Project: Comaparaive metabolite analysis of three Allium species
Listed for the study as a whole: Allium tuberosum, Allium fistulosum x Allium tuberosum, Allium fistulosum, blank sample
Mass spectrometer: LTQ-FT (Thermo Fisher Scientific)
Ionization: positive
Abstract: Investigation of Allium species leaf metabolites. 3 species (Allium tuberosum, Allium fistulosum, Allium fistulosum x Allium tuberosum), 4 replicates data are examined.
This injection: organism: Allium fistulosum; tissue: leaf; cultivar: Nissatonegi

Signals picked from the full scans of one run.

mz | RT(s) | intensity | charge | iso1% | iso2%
419.191 | 1809 | 1.8e4 | - | - | -
377.047 | 1809 | 1.1e4 | - | - | -
610.294 | 1813 | 2.8e4 | - | - | -
224.186 | 1813 | 1.9e4 | - | - | -
1495.666 | 1813 | 1.9e4 | - | - | -
578.812 | 1813 | 1.2e4 | - | - | -
381.018 | 1813 | 1.2e4 | - | - | -
377.041 | 1815 | 4.9e4 | - | - | -
539.618 | 1815 | 1.8e4 | - | - | -
359.750 | 1815 | 1.6e4 | - | - | -
239.211 | 1815 | 9.8e3 | - | - | -
535.051 | 1817 | 2.5e4 | - | - | -
382.028 | 1820 | 1.7e4 | - | - | -
142.097 | 1822 | 3.6e4 | - | - | -
227.983 | 1822 | 1.6e4 | - | - | -
224.008 | 1822 | 1.1e4 | - | - | -
470.357 | 1824 | 1.9e4 | - | - | -
198.185 | 1824 | 1.8e4 | - | - | -
419.441 | 1824 | 1.7e4 | - | - | -
625.274 | 1826 | 1.7e4 | - | - | -
382.028 | 1826 | 1.3e4 | - | - | -
223.064 | 1828 | 5.6e4 | - | - | -
284.097 | 1828 | 1.3e4 | - | - | -
274.006 | 1828 | 1.0e4 | - | - | -
612.289 | 1828 | 9.6e3 | - | - | -
1103.602 | 1830 | 1.4e4 | - | - | -
242.074 | 1832 | 3.7e4 | - | - | -
347.085 | 1834 | 2.8e4 | - | - | -
391.284 | 1834 | 1.8e4 | - | - | -
382.028 | 1834 | 1.5e4 | - | - | -
540.947 | 1836 | 5.2e4 | - | - | -
415.017 | 1838 | 2.1e4 | - | - | -
810.845 | 1838 | 1.7e4 | - | - | -
142.097 | 1839 | 3.7e4 | - | - | -
1123.674 | 1839 | 1.5e4 | - | - | -
182.985 | 1841 | 1.3e4 | - | - | -
578.311 | 1843 | 2.2e4 | - | - | -
382.029 | 1845 | 2.1e4 | - | - | -
818.412 | 1845 | 1.8e4 | - | - | -
419.190 | 1845 | 1.8e4 | - | - | -
559.253 | 1845 | 1.1e4 | - | - | -
283.104 | 1845 | 1.0e4 | - | - | -
377.041 | 1847 | 5.7e4 | - | - | -
540.937 | 1849 | 9.6e3 | - | - | -
242.077 | 1851 | 2.0e4 | - | - | -
406.138 | 1851 | 1.1e4 | - | - | -
535.051 | 1853 | 1.7e4 | - | - | -
489.036 | 1853 | 1.5e4 | - | - | -
236.165 | 1853 | 1.4e4 | - | - | -
241.067 | 1853 | 9.5e3 | - | - | -
610.294 | 1855 | 2.7e4 | - | - | -
1017.078 | 1857 | 5.9e4 | - | - | -
242.074 | 1857 | 3.7e4 | - | - | -
554.175 | 1859 | 2.3e4 | 1 | 58 | -
540.954 | 1861 | 1.1e4 | - | - | -
1017.830 | 1862 | 3.1e4 | - | - | -
1017.328 | 1864 | 5.7e4 | - | - | -
236.184 | 1864 | 3.5e4 | - | - | -
1016.827 | 1864 | 2.5e4 | - | - | -
242.074 | 1866 | 4.6e4 | - | - | -
480.157 | 1866 | 2.9e4 | - | - | -
611.167 | 1866 | 2.0e4 | - | - | -
381.018 | 1866 | 1.8e4 | - | - | -
1017.578 | 1868 | 4.3e4 | - | - | -
264.090 | 1868 | 3.5e4 | - | - | -
464.130 | 1868 | 1.7e4 | - | - | -
609.260 | 1870 | 5.8e4 | 1 | 31 | -
810.433 | 1870 | 5.4e4 | - | - | -
236.184 | 1870 | 4.6e4 | - | - | -
195.088 | 1874 | 1.4e4 | - | - | -
610.303 | 1876 | 1.7e4 | - | - | -
611.167 | 1876 | 1.6e4 | - | - | -
317.090 | 1878 | 3.3e4 | - | - | -
142.098 | 1878 | 2.7e4 | - | - | -
380.036 | 1878 | 1.7e4 | - | - | -
223.015 | 1878 | 1.0e4 | - | - | -
812.419 | 1880 | 2.4e4 | - | - | -
541.281 | 1880 | 2.1e4 | - | - | -
612.289 | 1880 | 1.6e4 | - | - | -
380.042 | 1882 | 1.4e4 | - | - | -
377.041 | 1884 | 6.2e4 | 1 | 31 | -
810.374 | 1884 | 5.2e4 | 1 | 45 | -
818.914 | 1884 | 1.7e4 | - | - | -
315.098 | 1884 | 1.1e4 | - | - | -
283.100 | 1886 | 2.1e4 | - | - | -
284.098 | 1886 | 1.5e4 | - | - | -
628.213 | 1886 | 1.4e4 | - | - | -
236.164 | 1886 | 1.2e4 | - | - | -
405.035 | 1886 | 1.2e4 | - | - | -
810.344 | 1888 | 1.8e4 | - | - | -
253.038 | 1890 | 1.4e4 | - | - | -
316.092 | 1892 | 6.2e4 | - | - | -
236.184 | 1892 | 4.5e4 | - | - | -
258.966 | 1892 | 4.2e4 | - | - | -
1018.084 | 1892 | 1.4e4 | - | - | -
579.118 | 1892 | 1.4e4 | - | - | -
224.009 | 1892 | 1.2e4 | - | - | -
536.049 | 1892 | 1.1e4 | - | - | -
811.878 | 1892 | 9.6e3 | - | - | -
142.097 | 1894 | 3.1e4 | - | - | -
235.028 | 1894 | 2.1e4 | - | - | -
223.065 | 1894 | 1.0e4 | - | - | -
470.357 | 1896 | 2.0e4 | - | - | -
489.036 | 1896 | 1.6e4 | - | - | -
223.064 | 1898 | 5.2e4 | - | - | -
242.074 | 1898 | 3.8e4 | - | - | -
182.985 | 1898 | 1.1e4 | - | - | -
266.232 | 1908 | 3.6e4 | - | - | -
394.354 | 1908 | 1.3e4 | - | - | -
1123.675 | 1910 | 2.1e4 | 1 | 64 | -
243.071 | 1912 | 4.6e4 | - | - | -
541.281 | 1912 | 2.7e4 | - | - | -
376.042 | 1913 | 4.0e4 | - | - | -
198.185 | 1913 | 1.5e4 | - | - | -
297.082 | 1913 | 1.4e4 | - | - | -
389.116 | 1913 | 1.2e4 | - | - | -
264.090 | 1915 | 4.1e4 | - | - | -
1132.736 | 1915 | 1.8e4 | - | - | -
235.028 | 1917 | 4.3e4 | - | - | -
389.011 | 1917 | 1.5e4 | - | - | -
393.990 | 1921 | 3.1e4 | - | - | -
215.522 | 1921 | 1.9e4 | - | - | -
253.038 | 1923 | 4.1e4 | - | - | -
811.435 | 1923 | 2.0e4 | - | - | -
227.983 | 1923 | 1.5e4 | - | - | -
642.595 | 1925 | 2.2e4 | - | - | -
382.028 | 1925 | 2.0e4 | - | - | -
142.097 | 1927 | 3.5e4 | - | - | -
243.072 | 1927 | 2.9e4 | - | - | -
309.997 | 1927 | 1.7e4 | - | - | -
382.029 | 1928 | 1.6e4 | - | - | -
284.097 | 1928 | 1.4e4 | - | - | -
242.074 | 1932 | 4.2e4 | - | - | -
195.088 | 1932 | 1.5e4 | - | - | -
546.016 | 1934 | 4.4e4 | - | - | -
389.010 | 1934 | 1.9e4 | - | - | -
1124.675 | 1934 | 1.2e4 | - | - | -
861.311 | 1936 | 7.0e4 | 1 | 48 | -
258.966 | 1936 | 5.5e4 | - | - | -
215.522 | 1936 | 3.6e4 | - | - | -
270.065 | 1936 | 1.9e4 | - | - | -
224.186 | 1936 | 1.5e4 | - | - | -
558.989 | 1938 | 2.9e4 | - | - | -
347.984 | 1938 | 2.2e4 | - | - | -
620.035 | 1938 | 1.5e4 | - | - | -
464.129 | 1938 | 1.4e4 | - | - | -
1120.728 | 1940 | 2.4e4 | - | - | -
308.000 | 1940 | 2.0e4 | - | - | -
558.919 | 1944 | 2.9e4 | - | - | -
610.260 | 1944 | 1.2e4 | - | - | -
811.451 | 1944 | 9.7e3 | - | - | -
810.400 | 1946 | 6.8e4 | - | - | -
612.288 | 1950 | 1.6e4 | - | - | -
195.088 | 1950 | 1.6e4 | - | - | -
222.016 | 1951 | 1.3e4 | - | - | -
505.099 | 1953 | 3.3e4 | - | - | -
377.041 | 1955 | 6.1e4 | - | - | -
633.976 | 1955 | 1.9e4 | - | - | -
223.064 | 1957 | 6.3e4 | - | - | -
818.914 | 1957 | 1.7e4 | - | - | -
378.029 | 1957 | 1.6e4 | - | - | -
142.097 | 1959 | 3.3e4 | - | - | -
578.310 | 1961 | 2.4e4 | - | - | -
223.064 | 1963 | 4.9e4 | - | - | -
241.077 | 1963 | 3.7e4 | - | - | -
297.082 | 1963 | 2.0e4 | - | - | -
405.035 | 1963 | 1.8e4 | - | - | -
422.061 | 1965 | 2.8e4 | - | - | -
198.185 | 1965 | 1.8e4 | - | - | -
379.043 | 1965 | 1.2e4 | - | - | -
381.017 | 1965 | 1.1e4 | - | - | -
609.309 | 1966 | 1.5e4 | - | - | -
223.015 | 1966 | 1.1e4 | - | - | -
142.097 | 1970 | 3.2e4 | - | - | -
236.164 | 1970 | 1.2e4 | - | - | -
347.085 | 1972 | 2.8e4 | - | - | -
227.983 | 1972 | 1.2e4 | - | - | -
382.025 | 1974 | 1.2e4 | - | - | -
243.072 | 1976 | 4.0e4 | - | - | -
559.254 | 1976 | 1.6e4 | - | - | -
235.026 | 1976 | 9.4e3 | - | - | -
489.036 | 1978 | 1.9e4 | - | - | -
406.138 | 1978 | 1.6e4 | - | - | -
609.261 | 1979 | 6.4e4 | - | - | -
242.074 | 1981 | 5.4e4 | - | - | -
236.184 | 1981 | 5.0e4 | - | - | -
810.845 | 1981 | 1.4e4 | - | - | -
578.812 | 1981 | 1.2e4 | - | - | -
376.042 | 1983 | 4.3e4 | - | - | -
1017.078 | 1983 | 2.6e4 | - | - | -
810.399 | 1987 | 8.6e4 | - | - | -
258.966 | 1987 | 4.0e4 | - | - | -
546.017 | 1987 | 3.3e4 | - | - | -
393.990 | 1987 | 3.0e4 | - | - | -
620.035 | 1987 | 2.1e4 | - | - | -
195.009 | 1987 | 1.4e4 | - | - | -
558.989 | 1988 | 4.1e4 | - | - | -
242.074 | 1988 | 3.0e4 | - | - | -
215.522 | 1988 | 2.6e4 | - | - | -
389.116 | 1988 | 1.1e4 | - | - | -
282.096 | 1988 | 1.0e4 | - | - | -
264.090 | 1990 | 5.3e4 | - | - | -
389.011 | 1990 | 3.8e4 | - | - | -
347.984 | 1990 | 3.6e4 | - | - | -
861.311 | 1992 | 2.6e4 | - | - | -
380.036 | 1992 | 1.8e4 | - | - | -
1132.738 | 1992 | 1.1e4 | - | - | -
810.934 | 1994 | 5.1e4 | - | - | -
415.055 | 1994 | 1.6e4 | - | - | -
534.060 | 1994 | 1.1e4 | - | - | -
378.028 | 1995 | 2.0e4 | - | - | -
308.000 | 1997 | 2.2e4 | - | - | -
236.185 | 1997 | 1.1e4 | - | - | -
633.977 | 1999 | 2.0e4 | - | - | -
610.068 | 1999 | 1.3e4 | - | - | -
264.090 | 2001 | 4.5e4 | - | - | -
390.111 | 2001 | 3.7e4 | - | - | -
541.281 | 2001 | 2.8e4 | - | - | -
397.045 | 2001 | 2.6e4 | - | - | -
382.029 | 2001 | 2.1e4 | - | - | -
377.041 | 2003 | 5.3e4 | - | - | -
558.919 | 2003 | 3.7e4 | - | - | -
283.100 | 2003 | 2.5e4 | - | - | -
283.104 | 2003 | 1.7e4 | - | - | -
223.015 | 2003 | 1.7e4 | - | - | -
481.141 | 2003 | 1.5e4 | - | - | -
818.915 | 2005 | 1.6e4 | - | - | -
195.087 | 2005 | 1.6e4 | - | - | -
223.064 | 2009 | 6.9e4 | - | - | -
540.612 | 2009 | 6.1e4 | - | - | -
609.240 | 2009 | 1.1e4 | - | - | -
376.032 | 2010 | 2.2e4 | - | - | -
381.035 | 2012 | 3.5e4 | - | - | -
480.157 | 2012 | 3.0e4 | - | - | -
283.100 | 2012 | 2.7e4 | - | - | -
222.016 | 2012 | 1.3e4 | - | - | -
284.098 | 2016 | 2.0e4 | - | - | -
1017.830 | 2016 | 1.5e4 | - | - | -
378.028 | 2016 | 1.4e4 | - | - | -
317.090 | 2018 | 5.5e4 | - | - | -
1355.412 | 2018 | 3.0e4 | 3 | 125 | -
390.111 | 2019 | 4.0e4 | - | - | -
249.206 | 2019 | 3.3e4 | - | - | -
266.232 | 2019 | 2.9e4 | - | - | -
810.448 | 2019 | 2.7e4 | - | - | -
241.070 | 2019 | 1.9e4 | - | - | -
470.357 | 2019 | 1.6e4 | - | - | -
195.088 | 2021 | 1.6e4 | - | - | -
282.097 | 2021 | 1.3e4 | - | - | -
464.134 | 2023 | 1.4e4 | - | - | -
730.333 | 2024 | 7.5e4 | - | - | -
1495.673 | 2024 | 2.1e4 | - | - | -
142.097 | 2026 | 2.7e4 | - | - | -
297.082 | 2026 | 1.9e4 | - | - | -
378.028 | 2026 | 1.8e4 | - | - | -
812.418 | 2028 | 2.9e4 | - | - | -
1023.328 | 2028 | 2.3e4 | - | - | -
1017.078 | 2028 | 2.1e4 | - | - | -
380.023 | 2028 | 1.6e4 | - | - | -
506.098 | 2028 | 1.4e4 | - | - | -
382.029 | 2029 | 2.0e4 | - | - | -
1046.827 | 2032 | 4.8e4 | - | - | -
1394.765 | 2032 | 4.3e4 | 3 | 128 | -
848.847 | 2032 | 2.1e4 | - | - | -
1395.048 | 2032 | 1.3e4 | - | - | -
848.247 | 2034 | 7.5e4 | - | - | -
242.074 | 2034 | 4.3e4 | - | - | -
848.046 | 2036 | 4.9e4 | - | - | -
1123.676 | 2036 | 2.8e4 | - | - | -
1060.558 | 2036 | 2.4e4 | - | - | -
559.254 | 2036 | 2.2e4 | - | - | -
380.037 | 2036 | 1.4e4 | - | - | -
848.029 | 2036 | 1.3e4 | - | - | -
1046.577 | 2038 | 7.2e4 | - | - | -
1046.326 | 2038 | 4.7e4 | 1 | 49 | -
610.068 | 2038 | 2.0e4 | - | - | -
536.050 | 2038 | 1.8e4 | - | - | -
848.648 | 2039 | 4.2e4 | - | - | -
847.846 | 2039 | 3.6e4 | - | - | -
1046.077 | 2039 | 2.4e4 | - | - | -
1394.430 | 2039 | 1.9e4 | - | - | -
1060.056 | 2041 | 4.3e4 | - | - | -
1059.806 | 2041 | 4.1e4 | 2 | 102 | -
315.089 | 2041 | 2.5e4 | - | - | -
347.085 | 2041 | 2.1e4 | - | - | -
810.343 | 2041 | 1.9e4 | - | - | -
309.998 | 2041 | 1.7e4 | - | - | -
848.447 | 2043 | 5.0e4 | - | - | -
1017.580 | 2043 | 1.8e4 | - | - | -
1047.078 | 2044 | 4.4e4 | - | - | -
315.086 | 2044 | 2.5e4 | - | - | -
848.229 | 2044 | 1.3e4 | - | - | -
243.071 | 2048 | 6.0e4 | - | - | -
264.090 | 2048 | 5.1e4 | - | - | -
242.077 | 2048 | 2.4e4 | - | - | -
241.070 | 2048 | 2.3e4 | - | - | -
535.052 | 2049 | 3.2e4 | - | - | -
419.190 | 2049 | 1.8e4 | - | - | -
1120.729 | 2049 | 1.5e4 | - | - | -
464.132 | 2051 | 2.1e4 | - | - | -
609.310 | 2051 | 1.7e4 | - | - | -
265.090 | 2051 | 1.3e4 | - | - | -
304.634 | 2052 | 1.0e4 | - | - | -
377.041 | 2054 | 6.5e4 | - | - | -
1495.677 | 2054 | 1.7e4 | - | - | -
534.061 | 2054 | 1.1e4 | - | - | -
481.950 | 2056 | 1.3e4 | - | - | -
811.884 | 2056 | 1.1e4 | - | - | -
481.141 | 2058 | 1.4e4 | - | - | -
1132.738 | 2060 | 1.8e4 | - | - | -
242.074 | 2061 | 5.8e4 | - | - | -
558.585 | 2061 | 4.3e4 | - | - | -
142.097 | 2061 | 2.8e4 | - | - | -
380.022 | 2061 | 1.2e4 | - | - | -
612.167 | 2063 | 1.4e4 | - | - | -
242.074 | 2065 | 4.8e4 | - | - | -
315.096 | 2065 | 4.5e4 | - | - | -
541.281 | 2065 | 2.4e4 | - | - | -
223.064 | 2067 | 7.3e4 | - | - | -
325.042 | 2067 | 3.0e4 | - | - | -
536.049 | 2067 | 2.0e4 | - | - | -
227.983 | 2067 | 1.1e4 | - | - | -
342.068 | 2068 | 2.7e4 | - | - | -
818.412 | 2068 | 2.1e4 | - | - | -
470.357 | 2068 | 1.7e4 | - | - | -
810.845 | 2070 | 1.7e4 | - | - | -
378.029 | 2071 | 1.7e4 | - | - | -
315.089 | 2073 | 2.7e4 | - | - | -
297.082 | 2073 | 2.5e4 | - | - | -
389.116 | 2073 | 1.9e4 | - | - | -
1120.730 | 2073 | 1.7e4 | - | - | -
316.277 | 2073 | 1.7e4 | - | - | -
376.042 | 2074 | 4.6e4 | - | - | -
382.029 | 2074 | 2.4e4 | - | - | -
391.284 | 2074 | 2.0e4 | - | - | -
464.130 | 2076 | 2.8e4 | - | - | -
1027.044 | 2079 | 6.3e4 | - | - | -
316.086 | 2079 | 1.0e4 | - | - | -
1012.813 | 2081 | 8.2e4 | - | - | -
821.236 | 2081 | 8.1e4 | - | - | -
1026.043 | 2081 | 5.3e4 | - | - | -
821.837 | 2081 | 4.3e4 | - | - | -
249.206 | 2081 | 3.3e4 | - | - | -
609.241 | 2081 | 2.0e4 | - | - | -
1352.085 | 2081 | 1.8e4 | - | - | -
612.289 | 2081 | 1.5e4 | - | - | -
198.185 | 2081 | 1.2e4 | - | - | -
1351.030 | 2083 | 3.9e4 | - | - | -
376.032 | 2083 | 2.5e4 | - | - | -
538.148 | 2083 | 9.6e3 | - | - | -
1350.467 | 2085 | 2.3e4 | - | - | -
382.029 | 2085 | 2.3e4 | - | - | -
821.621 | 2085 | 1.9e4 | - | - | -
223.015 | 2085 | 1.8e4 | - | - | -
378.044 | 2085 | 1.3e4 | - | - | -
243.071 | 2087 | 5.8e4 | - | - | -
1350.803 | 2087 | 2.4e4 | - | - | -
506.098 | 2087 | 2.0e4 | - | - | -
241.067 | 2087 | 1.1e4 | - | - | -
821.036 | 2089 | 5.5e4 | - | - | -
1350.029 | 2089 | 4.0e4 | 3 | 123 | -
269.809 | 2089 | 2.2e4 | - | - | -
821.436 | 2091 | 7.8e4 | - | - | -
242.074 | 2091 | 5.6e4 | - | - | -
1012.562 | 2091 | 4.2e4 | - | - | -
227.983 | 2091 | 1.4e4 | - | - | -
380.023 | 2091 | 1.2e4 | - | - | -
1013.565 | 2093 | 5.8e4 | - | - | -
810.433 | 2093 | 5.5e4 | - | - | -
228.196 | 2093 | 4.7e4 | - | - | -
1013.815 | 2093 | 3.3e4 | - | - | -
1350.133 | 2093 | 2.5e4 | 1 | 66 | -
1495.672 | 2093 | 1.9e4 | - | - | -
540.938 | 2093 | 1.4e4 | - | - | -
223.064 | 2095 | 6.9e4 | - | - | -
357.068 | 2095 | 4.1e4 | - | - | -
222.016 | 2095 | 1.6e4 | - | - | -
822.037 | 2096 | 3.3e4 | - | - | -
359.746 | 2096 | 1.9e4 | - | - | -
1017.331 | 2098 | 2.3e4 | - | - | -
378.029 | 2098 | 1.6e4 | - | - | -
182.985 | 2098 | 1.2e4 | - | - | -
1351.753 | 2100 | 4.4e4 | - | - | -
264.092 | 2100 | 4.4e4 | - | - | -
1027.294 | 2100 | 3.9e4 | - | - | -
1351.357 | 2100 | 1.2e4 | - | - | -
610.294 | 2102 | 4.1e4 | - | - | -
284.098 | 2102 | 2.3e4 | - | - | -
308.000 | 2102 | 2.2e4 | - | - | -
481.141 | 2102 | 2.2e4 | - | - | -
391.114 | 2102 | 1.1e4 | - | - | -
559.215 | 2104 | 6.9e4 | - | - | -
325.042 | 2104 | 4.5e4 | - | - | -
539.621 | 2104 | 2.5e4 | - | - | -
933.315 | 2104 | 1.6e4 | - | - | -
380.024 | 2104 | 1.5e4 | - | - | -
1026.515 | 2106 | 1.7e4 | - | - | -
380.036 | 2108 | 2.1e4 | - | - | -
315.088 | 2110 | 2.9e4 | - | - | -
611.168 | 2110 | 2.6e4 | - | - | -
